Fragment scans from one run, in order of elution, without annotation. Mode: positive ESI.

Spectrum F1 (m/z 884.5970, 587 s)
major (above 10% of base peak): 884.5930 / 867.5616
minor (below 10%): 868.5821 / 868.5566 / 133.0851 / 177.1117 / 277.2202 / 221.1393 / 133.0968 / 322.2461

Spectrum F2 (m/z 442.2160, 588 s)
major (above 10% of base peak): 402.3523 / 277.2176 / 401.1794 / 121.0750 / 419.2390 / 233.0722 / 142.9403 / 146.0830 / 80.0537 / 81.0710

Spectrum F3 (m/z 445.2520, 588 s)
major (above 10% of base peak): 89.0587 / 133.0841 / 149.1035 / 428.2856 / 243.1817 / 121.0632 / 188.0940 / 427.3168 / 173.1401 / 113.1347

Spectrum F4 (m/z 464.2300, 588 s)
major (above 10% of base peak): 233.0750 / 395.1521 / 179.1208 / 385.2368 / 94.0744 / 102.0703 / 177.1097 / 112.1179 / 334.2501 / 421.2589

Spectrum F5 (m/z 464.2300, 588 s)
major (above 10% of base peak): 125.0651 / 121.0726 / 121.0661 / 124.0813 / 133.0794 / 133.0938 / 150.0650 / 442.7422 / 73.0238 / 226.1835

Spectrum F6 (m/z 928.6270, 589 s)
major (above 10% of base peak): 928.6194
minor (below 10%): 911.6030 / 617.8093 / 912.5933 / 893.2411 / 911.5707 / 577.2858 / 193.1284 / 167.1071 / 887.3207

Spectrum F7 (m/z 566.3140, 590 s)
major (above 10% of base peak): 259.1144 / 260.1211 / 260.1356 / 295.1581 / 526.3707 / 87.0525 / 526.3276 / 426.8520 / 453.2296 / 393.2159

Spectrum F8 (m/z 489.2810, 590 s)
major (above 10% of base peak): 366.1586 / 489.2881 / 367.1518 / 293.1759 / 371.1698 / 367.1359 / 248.0387 / 365.1665 / 365.1484 / 366.7750

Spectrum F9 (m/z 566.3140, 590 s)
major (above 10% of base peak): 259.1191 / 260.1210 / 454.2227 / 254.1956 / 541.3352 / 260.1292 / 508.3087
minor (below 10%): 151.0742 / 467.7406 / 373.1894

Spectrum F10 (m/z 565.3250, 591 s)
major (above 10% of base peak): 259.1158
minor (below 10%): 453.2239 / 260.1208 / 453.2420 / 433.2592 / 341.1031

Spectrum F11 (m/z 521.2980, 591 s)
major (above 10% of base peak): 215.0886 / 297.0731
minor (below 10%): 409.1930 / 469.3289 / 297.0828 / 216.0892 / 440.1665 / 409.2068 / 241.9737 / 410.1966

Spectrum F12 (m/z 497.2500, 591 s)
major (above 10% of base peak): 191.1152 / 456.1999 / 266.2160 / 89.0681 / 292.0945 / 480.4604 / 372.1564 / 164.1133 / 457.3377 / 452.3432

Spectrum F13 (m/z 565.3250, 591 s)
major (above 10% of base peak): 259.1170 / 260.1190
minor (below 10%): 512.1182 / 453.2283 / 341.1017 / 266.8334 / 135.1279 / 279.1055 / 547.3150 / 506.2929

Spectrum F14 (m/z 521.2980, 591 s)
major (above 10% of base peak): 215.0896 / 521.3005 / 409.1958
minor (below 10%): 297.0734 / 410.2019 / 271.1223 / 396.3197 / 476.2877 / 401.2534 / 217.2537

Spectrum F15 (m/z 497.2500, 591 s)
major (above 10% of base peak): 371.1667 / 274.0940 / 355.9676 / 105.0685 / 227.2022 / 438.2466 / 344.2592 / 390.7503 / 181.0873 / 216.0572

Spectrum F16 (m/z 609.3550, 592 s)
major (above 10% of base peak): 303.1439 / 469.3548
minor (below 10%): 497.2515 / 304.1431 / 304.1559 / 367.1008 / 305.1641 / 192.9967 / 368.1237 / 386.7098

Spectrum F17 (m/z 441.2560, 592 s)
major (above 10% of base peak): 432.0597 / 401.2588 / 205.1235 / 360.3390 / 280.3104 / 319.1818 / 344.2548 / 343.2225 / 260.1255 / 285.1450

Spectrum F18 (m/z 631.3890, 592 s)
major (above 10% of base peak): 407.1706 / 631.3901 / 589.3116 / 133.0907 / 211.8638 / 177.1205 / 535.7496 / 267.0982 / 599.2861 / 308.0506

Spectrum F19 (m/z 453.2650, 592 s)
major (above 10% of base peak): 371.1653 / 372.1669
minor (below 10%): 413.2760 / 407.2951 / 408.2056 / 171.9944 / 389.1879 / 161.1438 / 224.1185 / 413.2435

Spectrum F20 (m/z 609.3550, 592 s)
major (above 10% of base peak): 303.1409 / 469.3515 / 304.1472
minor (below 10%): 497.2499 / 184.0739 / 498.2620 / 450.1844 / 497.2286 / 569.1829 / 574.4186

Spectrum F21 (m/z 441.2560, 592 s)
major (above 10% of base peak): 319.1547 / 223.0708 / 318.1909 / 206.1919 / 360.2425 / 327.1241 / 109.0991 / 124.1247 / 381.1837 / 165.0891

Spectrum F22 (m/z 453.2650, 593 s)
major (above 10% of base peak): 371.1656 / 413.2489 / 372.1822
minor (below 10%): 372.1524 / 86.1076 / 372.1665 / 373.1765 / 413.2706 / 263.1313 / 87.1006

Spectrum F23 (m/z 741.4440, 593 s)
major (above 10% of base peak): 741.4525 / 435.2200
minor (below 10%): 436.2235 / 663.8732 / 696.0895 / 629.3383 / 492.5193 / 724.4066 / 391.3344 / 588.7985

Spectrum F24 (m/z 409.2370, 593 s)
major (above 10% of base peak): 311.2751 / 311.2911 / 213.1782 / 351.2531 / 203.1384 / 391.2817 / 109.1045 / 133.0851 / 238.1194 / 82.0676

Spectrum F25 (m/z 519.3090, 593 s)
major (above 10% of base peak): 250.1590 / 441.3518 / 277.2056 / 248.1404 / 263.1000 / 410.7318 / 124.1268 / 325.2045 / 501.2873 / 430.7316

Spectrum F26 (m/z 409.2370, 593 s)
major (above 10% of base peak): 311.2823 / 59.0531 / 311.2692 / 156.1420 / 238.7289 / 195.1032 / 311.1938 / 374.3018 / 167.0707 / 150.1271

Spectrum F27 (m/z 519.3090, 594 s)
major (above 10% of base peak): 401.2732 / 343.1413 / 432.2313 / 460.2688 / 245.8947 / 485.2277 / 439.3067 / 431.3563 / 463.2964 / 210.1521

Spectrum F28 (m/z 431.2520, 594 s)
major (above 10% of base peak): 227.1574 / 391.2473 / 293.1389 / 71.0884 / 414.2966 / 357.8553 / 96.0929 / 59.0419 / 293.1532 / 252.1102

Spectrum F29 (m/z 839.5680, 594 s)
major (above 10% of base peak): 839.5737
minor (below 10%): 221.1389 / 530.2750 / 544.3765 / 219.1290 / 805.8741 / 387.0612 / 590.3804 / 714.3131 / 822.3344

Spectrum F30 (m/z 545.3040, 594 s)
major (above 10% of base peak): 317.2131 / 452.3254 / 366.2419 / 377.2348 / 387.1309 / 405.2244 / 299.1571 / 251.9830 / 249.2221 / 307.1628

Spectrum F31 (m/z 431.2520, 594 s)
major (above 10% of base peak): 414.3053 / 350.2799 / 391.1407 / 311.3112 / 109.0837 / 415.9322 / 390.1913 / 391.2039 / 123.1203 / 371.1623

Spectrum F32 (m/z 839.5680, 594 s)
major (above 10% of base peak): 839.5685
minor (below 10%): 712.4056 / 697.4432 / 523.2842 / 283.2258 / 406.3090 / 529.3439 / 747.0261 / 778.9429 / 547.3118

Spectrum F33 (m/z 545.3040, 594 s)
major (above 10% of base peak): 545.3066 / 451.7401 / 442.2505 / 377.2325
minor (below 10%): 381.3600 / 487.3398 / 435.3565 / 409.2322 / 301.1338 / 437.2594

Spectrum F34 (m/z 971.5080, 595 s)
major (above 10% of base peak): 971.4965 / 655.3251
minor (below 10%): 656.3278 / 339.1606 / 657.3284 / 812.9247 / 193.1611 / 678.3930 / 622.6221 / 655.4103

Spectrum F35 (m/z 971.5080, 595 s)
major (above 10% of base peak): 971.4969 / 655.3315
minor (below 10%): 656.3263 / 655.3634 / 624.2365 / 390.1125 / 544.3626 / 657.3153 / 339.1595 / 656.4006

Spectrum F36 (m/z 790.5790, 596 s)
major (above 10% of base peak): 117.0931 / 175.1319 / 790.5867 / 233.1726 / 291.2132 / 385.2818 / 687.8896 / 349.2740 / 118.0929 / 233.1879

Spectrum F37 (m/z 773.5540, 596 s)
major (above 10% of base peak): 175.1338 / 117.0880 / 117.0967 / 233.1759 / 291.2173 / 59.0477 / 349.2547
minor (below 10%): 234.1796 / 590.4216 / 115.0737

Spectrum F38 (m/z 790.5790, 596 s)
major (above 10% of base peak): 117.0887 / 175.1327 / 233.1761 / 407.3055 / 175.1424 / 291.2182 / 773.5524 / 749.3120 / 117.0986 / 790.5767

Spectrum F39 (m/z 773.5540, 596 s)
major (above 10% of base peak): 117.0951 / 175.1359 / 117.0889 / 233.1724 / 115.0719 / 176.1406 / 115.0783 / 233.1819 / 59.0322 / 605.2371

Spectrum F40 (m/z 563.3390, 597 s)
major (above 10% of base peak): 222.0667 / 391.2508 / 207.1017 / 417.2415 / 546.3713 / 265.1231 / 546.1340 / 483.1024 / 555.7656 / 203.1521

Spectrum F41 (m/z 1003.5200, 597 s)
major (above 10% of base peak): 687.3417 / 687.3187 / 857.8787 / 725.3297 / 688.3309 / 879.9638 / 655.3265 / 899.1133 / 380.1942 / 845.4178

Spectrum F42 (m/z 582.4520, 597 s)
major (above 10% of base peak): 196.1125 / 170.1204 / 344.2404 / 543.2953 / 244.1469 / 223.1404 / 309.1322 / 181.0905 / 196.0974 / 294.2160

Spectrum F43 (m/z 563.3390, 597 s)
major (above 10% of base peak): 354.7389 / 175.1164 / 502.4255 / 481.2407 / 441.8064 / 466.2237 / 137.1008 / 455.3018 / 359.2350 / 229.0527

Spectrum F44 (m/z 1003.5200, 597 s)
major (above 10% of base peak): 687.3384 / 688.3391 / 371.1673 / 699.4028 / 293.1503 / 725.8538 / 655.3320 / 860.9116
minor (below 10%): 774.9191 / 788.5222

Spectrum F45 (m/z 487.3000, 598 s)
major (above 10% of base peak): 365.1453

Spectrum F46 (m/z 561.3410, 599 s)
major (above 10% of base peak): 440.2376 / 522.3015 / 425.7239 / 525.8631 / 534.8406 / 457.3477 / 242.1744 / 499.3767 / 479.2129 / 473.3546

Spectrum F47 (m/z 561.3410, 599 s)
major (above 10% of base peak): 561.3471
minor (below 10%): 358.2409 / 427.1577 / 324.1819 / 411.3347 / 220.9432 / 544.3642 / 319.1311 / 423.1836 / 404.1564

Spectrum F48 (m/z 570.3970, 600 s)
major (above 10% of base peak): 227.2009
minor (below 10%): 228.2030 / 133.0880

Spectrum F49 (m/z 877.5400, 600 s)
major (above 10% of base peak): 877.5405 / 529.3681
minor (below 10%): 530.3744 / 206.0508 / 593.9041 / 837.6510 / 367.1206 / 528.2702 / 325.3314 / 431.4188

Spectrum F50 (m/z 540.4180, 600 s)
major (above 10% of base peak): 318.1035 / 115.0865 / 330.1770 / 215.0540 / 257.2268 / 482.2589 / 178.1087 / 454.2605 / 378.3889 / 203.1246

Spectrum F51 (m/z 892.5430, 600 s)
major (above 10% of base peak): 892.5519 / 875.5262 / 133.0848 / 529.3661 / 857.6912 / 876.5387
minor (below 10%): 221.1361 / 566.3067 / 852.3559 / 373.2191

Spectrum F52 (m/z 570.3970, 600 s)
major (above 10% of base peak): 227.2004 / 228.2066
minor (below 10%): 133.0869

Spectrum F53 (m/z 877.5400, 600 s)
major (above 10% of base peak): 877.5417 / 529.3503 / 529.3792 / 530.3644
minor (below 10%): 391.3665 / 324.3463 / 529.2739 / 531.3459 / 475.2357 / 645.3925

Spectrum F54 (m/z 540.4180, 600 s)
major (above 10% of base peak): 279.1649 / 454.3139 / 387.1387 / 440.3606 / 374.1267 / 451.9026 / 477.2172 / 422.1960 / 446.3770 / 458.2126

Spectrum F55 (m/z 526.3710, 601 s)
major (above 10% of base peak): 227.2006
minor (below 10%): 228.2041 / 228.2158

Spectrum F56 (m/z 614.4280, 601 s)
major (above 10% of base peak): 227.2006 / 228.2064
minor (below 10%): 133.0871

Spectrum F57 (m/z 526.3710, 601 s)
major (above 10% of base peak): 227.2006
minor (below 10%): 228.2064

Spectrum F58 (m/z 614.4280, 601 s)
major (above 10% of base peak): 227.2007
minor (below 10%): 228.2044 / 133.0857

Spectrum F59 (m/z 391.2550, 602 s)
major (above 10% of base peak): 391.2505 / 291.1985 / 351.2034 / 223.1068 / 303.2724 / 230.1534 / 231.1747 / 183.1170 / 334.2780 / 269.1130

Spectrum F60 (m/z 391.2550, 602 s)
major (above 10% of base peak): 266.1813 / 351.2264 / 303.2836 / 373.2896 / 309.1852 / 359.2024 / 151.1150 / 185.0058 / 272.1696 / 298.3336

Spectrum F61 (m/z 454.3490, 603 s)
major (above 10% of base peak): 372.1691 / 373.1620 / 89.0585 / 371.1648 / 133.0902
minor (below 10%): 375.3419 / 333.1451 / 409.1633 / 369.1701 / 373.1782

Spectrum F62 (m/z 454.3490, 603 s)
major (above 10% of base peak): 372.1671 / 371.1723 / 89.0620 / 373.1729 / 373.1531 / 371.1551 / 89.0557 / 327.1637
minor (below 10%): 195.1299 / 133.0910

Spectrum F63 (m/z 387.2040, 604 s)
major (above 10% of base peak): 121.1046 / 197.1038 / 347.2568 / 222.9694 / 259.1138 / 297.2258 / 110.1123 / 228.2011 / 244.1496 / 167.0345

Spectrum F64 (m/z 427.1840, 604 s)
major (above 10% of base peak): 282.2773 / 322.2399 / 387.1402 / 167.0936 / 142.1159 / 111.0485 / 307.2783 / 315.1483 / 255.1412 / 324.3286

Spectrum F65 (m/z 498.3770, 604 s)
major (above 10% of base peak): 133.0868 / 89.0567 / 177.1140 / 89.0628 / 379.2140 / 377.2065 / 155.1756 / 283.1693 / 177.0562 / 117.0895

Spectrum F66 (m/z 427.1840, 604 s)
major (above 10% of base peak): 227.2019 / 386.1803 / 282.2947 / 159.1111 / 227.1924 / 229.1643 / 396.3603 / 367.3307 / 346.2567 / 168.1447

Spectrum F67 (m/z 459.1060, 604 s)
major (above 10% of base peak): 336.4163 / 121.1090 / 121.0701 / 313.1250 / 402.2671 / 357.1520 / 363.2625 / 105.0760 / 217.1207 / 172.0919

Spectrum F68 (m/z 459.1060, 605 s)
major (above 10% of base peak): 233.1684 / 210.0959 / 419.2609 / 283.6927 / 124.0441 / 377.3103 / 442.3069 / 133.1056 / 321.1880 / 124.1201

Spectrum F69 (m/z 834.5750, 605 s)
major (above 10% of base peak): 227.1976 / 227.2083 / 834.5685 / 817.5582 / 228.2040 / 133.0867
minor (below 10%): 818.5610 / 177.1136 / 133.0958 / 271.2387

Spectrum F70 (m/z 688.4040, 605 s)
major (above 10% of base peak): 629.3463 / 505.3530 / 630.3395 / 630.3630
minor (below 10%): 506.3573

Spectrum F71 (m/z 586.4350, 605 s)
major (above 10% of base peak): 133.0882 / 89.0617 / 243.2327 / 287.2589 / 177.1151 / 117.0947 / 85.1035 / 559.3645 / 371.1679 / 283.2602

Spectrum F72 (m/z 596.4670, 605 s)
major (above 10% of base peak): 227.2006 / 413.2390 / 162.0717 / 386.1566 / 438.2239 / 305.0997 / 123.1199 / 300.2902 / 184.1389 / 404.3498

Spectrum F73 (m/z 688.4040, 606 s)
major (above 10% of base peak): 629.3530 / 629.3327 / 630.3485 / 505.3498 / 506.3521
minor (below 10%): 535.9453 / 86.0999 / 483.2663 / 648.4261 / 133.0813

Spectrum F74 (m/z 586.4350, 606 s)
major (above 10% of base peak): 133.0860 / 177.1134 / 89.0608 / 133.0941 / 177.1254 / 155.1793 / 73.0697 / 89.0711 / 552.3777 / 371.1697

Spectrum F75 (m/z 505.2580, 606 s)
major (above 10% of base peak): 383.1225 / 424.1466 / 381.1008
minor (below 10%): 324.3380 / 299.0281 / 232.0833 / 218.0558 / 417.3325 / 246.0930 / 301.1502

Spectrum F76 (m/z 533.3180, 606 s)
major (above 10% of base peak): 365.1421 / 365.1576 / 371.1684 / 516.3510 / 473.3337 / 387.1571 / 492.2899 / 470.3521 / 149.1381 / 438.2438

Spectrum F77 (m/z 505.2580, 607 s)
major (above 10% of base peak): 383.1209 / 424.1465 / 424.1639 / 321.1904
minor (below 10%): 218.0583 / 324.3311 / 195.0722 / 353.0840 / 335.2114 / 379.0913

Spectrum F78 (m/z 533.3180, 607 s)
major (above 10% of base peak): 365.1511 / 327.1683 / 260.1645 / 263.2044 / 365.1287 / 383.3105 / 403.2124 / 263.2192 / 369.1551 / 452.2421

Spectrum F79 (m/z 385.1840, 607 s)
major (above 10% of base peak): 349.2349 / 350.2487
minor (below 10%): 333.1905 / 169.1303 / 134.1057 / 307.1674 / 141.1254 / 277.2174 / 191.0159 / 277.2307

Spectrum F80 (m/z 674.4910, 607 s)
major (above 10% of base peak): 133.0892 / 177.1111 / 133.0827 / 89.0618 / 117.0952 / 387.2126 / 415.2566 / 674.4828 / 283.1755 / 85.1072

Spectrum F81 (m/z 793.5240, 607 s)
major (above 10% of base peak): 793.5240
minor (below 10%): 713.3236 / 89.0608 / 272.1225 / 670.1837 / 766.3954 / 647.9805 / 713.2993 / 775.4642 / 431.2172

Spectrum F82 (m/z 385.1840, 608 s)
major (above 10% of base peak): 349.2384 / 350.2413 / 277.2188
minor (below 10%): 141.1239 / 141.1325 / 295.2388 / 171.1127 / 303.2054 / 191.1182 / 296.2260

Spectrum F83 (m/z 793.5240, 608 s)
major (above 10% of base peak): 793.5283
minor (below 10%): 713.3240 / 371.1570 / 552.3747 / 753.4673 / 644.8664 / 139.0446 / 443.2186 / 675.1189 / 460.2686

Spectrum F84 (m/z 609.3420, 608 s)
major (above 10% of base peak): 215.1326 / 430.4312 / 234.1468 / 433.2117 / 217.1225 / 547.3005 / 405.2046 / 593.2874 / 461.1438 / 586.8313

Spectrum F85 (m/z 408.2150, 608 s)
major (above 10% of base peak): 310.2746 / 311.2795 / 100.0426
minor (below 10%): 100.0386 / 299.1363 / 205.1011 / 124.0558 / 207.2114 / 228.2703 / 163.1353

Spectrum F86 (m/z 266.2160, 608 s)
major (above 10% of base peak): 98.9838 / 150.0837 / 109.0680 / 184.1684 / 95.0867 / 133.1078 / 83.0855 / 225.0733 / 236.2039 / 184.0452

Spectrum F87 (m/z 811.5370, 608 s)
major (above 10% of base peak): 811.5403
minor (below 10%): 729.2997 / 371.1521 / 701.3749 / 629.5150 / 731.2999 / 731.3268 / 766.3556 / 463.3229 / 536.8015

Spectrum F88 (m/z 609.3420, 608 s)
major (above 10% of base peak): 609.3481 / 592.3707 / 238.2245 / 562.3737
minor (below 10%): 469.3883 / 221.2350 / 395.2203 / 450.4454 / 501.2995 / 152.0678

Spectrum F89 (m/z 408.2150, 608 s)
major (above 10% of base peak): 310.2737 / 100.0397 / 281.1771
minor (below 10%): 257.1914 / 311.2804 / 228.2755 / 311.2669 / 233.1954 / 311.2932 / 297.2296

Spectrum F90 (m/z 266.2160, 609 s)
major (above 10% of base peak): 98.9830 / 93.0786 / 98.9887 / 80.9776 / 173.1155 / 210.1080 / 151.0788 / 135.9819 / 145.0159 / 101.9509

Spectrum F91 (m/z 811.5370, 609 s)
major (above 10% of base peak): 811.5443
minor (below 10%): 731.2963 / 773.4284 / 641.3313 / 353.2160 / 731.2707 / 771.3076 / 766.5339 / 250.1152 / 772.2831

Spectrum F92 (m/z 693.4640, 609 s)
major (above 10% of base peak): 693.4734
minor (below 10%): 653.4158 / 654.3609 / 310.1582 / 636.9517 / 457.2635 / 620.3258 / 448.0749 / 491.3810 / 493.3526

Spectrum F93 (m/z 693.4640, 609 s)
major (above 10% of base peak): 355.3455 / 594.3742 / 673.3530 / 585.2958 / 592.1073 / 199.1570 / 388.2208 / 285.0196 / 293.1450 / 394.6529

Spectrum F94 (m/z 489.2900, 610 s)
major (above 10% of base peak): 489.2894 / 366.1610 / 367.1468 / 366.1437 / 365.1487 / 468.4117 / 362.1483 / 173.0966 / 318.2522 / 157.0891

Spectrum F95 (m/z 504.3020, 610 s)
major (above 10% of base peak): 383.1172 / 353.0864 / 423.1022 / 210.0932 / 400.2252 / 240.0959 / 217.1631 / 422.1521 / 424.1528 / 135.0794

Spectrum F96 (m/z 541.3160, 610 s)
major (above 10% of base peak): 395.2813 / 369.2672 / 141.1268 / 100.1173 / 379.3250 / 483.3220 / 224.9401 / 522.3870 / 110.0215 / 236.0477

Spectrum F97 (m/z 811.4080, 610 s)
major (above 10% of base peak): 811.4137
minor (below 10%): 737.4778 / 184.8969 / 735.3279 / 795.4744 / 511.1530 / 687.3495 / 731.3021 / 665.5314 / 768.4146

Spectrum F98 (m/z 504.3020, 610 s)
major (above 10% of base peak): 423.1273 / 243.1292 / 417.2941 / 311.0347 / 262.1406 / 315.1994 / 391.2613 / 383.1272 / 443.3642 / 135.0782

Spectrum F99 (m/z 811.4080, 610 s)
major (above 10% of base peak): 811.4088
minor (below 10%): 483.2035 / 622.5519 / 770.9689 / 552.1130 / 666.8463 / 288.0896 / 795.6881 / 806.7870 / 293.1042

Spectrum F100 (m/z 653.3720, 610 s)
major (above 10% of base peak): 561.3646 / 533.3577 / 532.2628 / 566.3067 / 305.1771 / 309.1474 / 382.4727 / 604.8583 / 635.4183 / 370.2050

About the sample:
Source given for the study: cover crops
Preparation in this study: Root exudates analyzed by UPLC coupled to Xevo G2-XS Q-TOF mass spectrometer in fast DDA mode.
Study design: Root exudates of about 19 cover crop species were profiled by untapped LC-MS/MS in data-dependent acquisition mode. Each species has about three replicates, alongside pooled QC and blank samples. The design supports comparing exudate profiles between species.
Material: root exudate
Data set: CoverCrop RootExudates LCMS/MS DDA
